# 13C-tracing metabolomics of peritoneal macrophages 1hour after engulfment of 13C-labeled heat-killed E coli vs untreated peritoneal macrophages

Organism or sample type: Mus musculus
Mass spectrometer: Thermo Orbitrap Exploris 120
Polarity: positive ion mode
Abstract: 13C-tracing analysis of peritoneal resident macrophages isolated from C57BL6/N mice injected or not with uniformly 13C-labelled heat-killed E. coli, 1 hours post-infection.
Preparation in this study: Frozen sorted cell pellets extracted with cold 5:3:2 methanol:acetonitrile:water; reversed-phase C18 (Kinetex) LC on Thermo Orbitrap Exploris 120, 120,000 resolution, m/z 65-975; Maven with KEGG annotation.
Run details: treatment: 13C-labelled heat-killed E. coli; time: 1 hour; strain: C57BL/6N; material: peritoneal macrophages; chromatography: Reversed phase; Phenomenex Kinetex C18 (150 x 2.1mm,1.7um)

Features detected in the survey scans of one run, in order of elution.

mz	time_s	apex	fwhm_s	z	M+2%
432.280	105	9.0e5	1	-	-
245.186	105	8.5e5	1	-	-
227.983	105	8.9e4	32	-	-
476.307	106	6.4e5	1	-	-
112.519	106	1.9e5	7	-	-
426.218	106	9.0e4	8	-	-
130.159	106	1.0e6	1	-	-
520.333	106	4.4e5	1	-	-
279.170	106	3.5e5	1	-	-
285.894	106	9.3e4	5	-	-
253.141	106	2.4e5	2	-	-
171.138	107	1.0e6	2	-	-
189.149	107	6.2e5	2	-	-
211.130	107	5.5e5	2	-	-
215.125	107	3.5e5	1	-	-
141.091	107	1.1e5	16	-	-
398.157	107	4.6e5	1	-	-
842.301	107	2.0e5	1	-	-
842.434	107	2.6e5	1	-	-
902.392	107	2.0e5	3	-	-
239.175	107	1.7e5	3	-	-
102.536	107	1.6e5	11	-	-
246.101	107	1.5e5	1	-	-
183.102	107	1.4e5	9	-	-
113.096	107	6.6e5	1	-	-
902.607	107	2.6e5	2	-	-
902.248	107	1.7e5	2	-	-
691.662	107	1.3e5	1	2	-
363.238	108	4.0e5	3	-	-
902.463	108	3.4e5	1	-	-
169.122	108	2.9e5	3	-	-
91.505	108	2.7e5	15	-	-
90.005	108	2.3e5	15	-	-
971.806	108	1.9e5	3	-	-
123.117	108	1.7e5	2	-	-
255.156	108	1.7e5	2	-	-
267.120	108	1.5e5	2	-	-
209.082	108	1.5e5	2	-	-
142.959	108	1.2e5	72	-	-
167.999	108	2.8e5	15	-	-
117.960	108	2.0e5	16	-	-
181.995	108	1.1e5	4	-	-
143.997	108	9.1e4	5	-	-
94.045	108	6.5e5	13	-	-
195.993	108	5.0e5	18	-	-
171.149	108	2.2e5	178	-	-
169.086	108	1.8e5	7	-	-
295.115	108	1.5e5	2	-	-
396.903	108	1.4e5	11	-	-
235.094	108	1.2e5	2	-	-
143.959	108	1.2e5	11	-	-
218.211	108	1.4e6	1	1	-
213.142	108	1.3e6	2	-	-
118.528	108	1.3e6	15	-	-
98.014	108	1.1e6	19	-	-
130.533	108	7.3e5	4	-	-
270.042	108	2.7e5	1	-	-
345.227	108	2.1e5	1	-	-
245.138	108	1.4e5	1	-	-
167.107	108	1.0e5	9	-	-
385.220	108	1.0e5	2	-	-
110.523	108	9.7e4	3	-	-
255.120	108	9.5e4	2	-	-
276.897	108	9.1e4	3	-	-
99.013	109	9.2e5	25	-	-
74.096	109	7.2e5	6	-	-
99.011	109	4.4e5	14	-	-
167.013	109	2.8e5	12	-	-
229.595	109	1.5e5	2	-	-
201.991	109	1.2e5	8	-	-
139.041	109	9.2e4	10	-	-
215.164	109	9.2e4	4	-	-
149.988	109	9.0e4	9	-	-
182.990	109	7.6e4	6	-	-
237.148	109	7.0e4	4	-	-
68.993	109	6.8e5	9	-	-
156.991	109	5.2e5	5	-	-
119.029	109	1.4e5	4	-	-
185.117	109	8.2e4	2	-	-
199.133	109	6.7e4	5	-	-
91.007	109	6.7e4	3	-	-
112.519	109	2.0e5	1	-	-
185.154	109	1.8e5	3	-	-
157.974	109	1.3e5	8	-	-
177.980	109	9.9e4	5	-	-
194.115	109	8.5e4	1	-	-
342.264	109	8.5e4	1	-	-
320.884	109	8.0e4	5	-	-
154.986	109	7.4e4	5	-	-
101.012	109	7.0e4	3	-	-
353.117	110	1.2e6	1	1	-
309.127	110	7.8e5	1	1	-
180.990	110	7.0e5	4	-	-
112.967	110	2.4e5	14	-	-
172.133	110	9.3e4	2	-	-
170.961	110	7.5e4	7	-	-
295.871	110	7.4e4	4	-	-
172.956	110	9.5e5	15	1	38
318.887	110	2.7e5	8	-	-
172.006	110	1.8e5	13	-	-
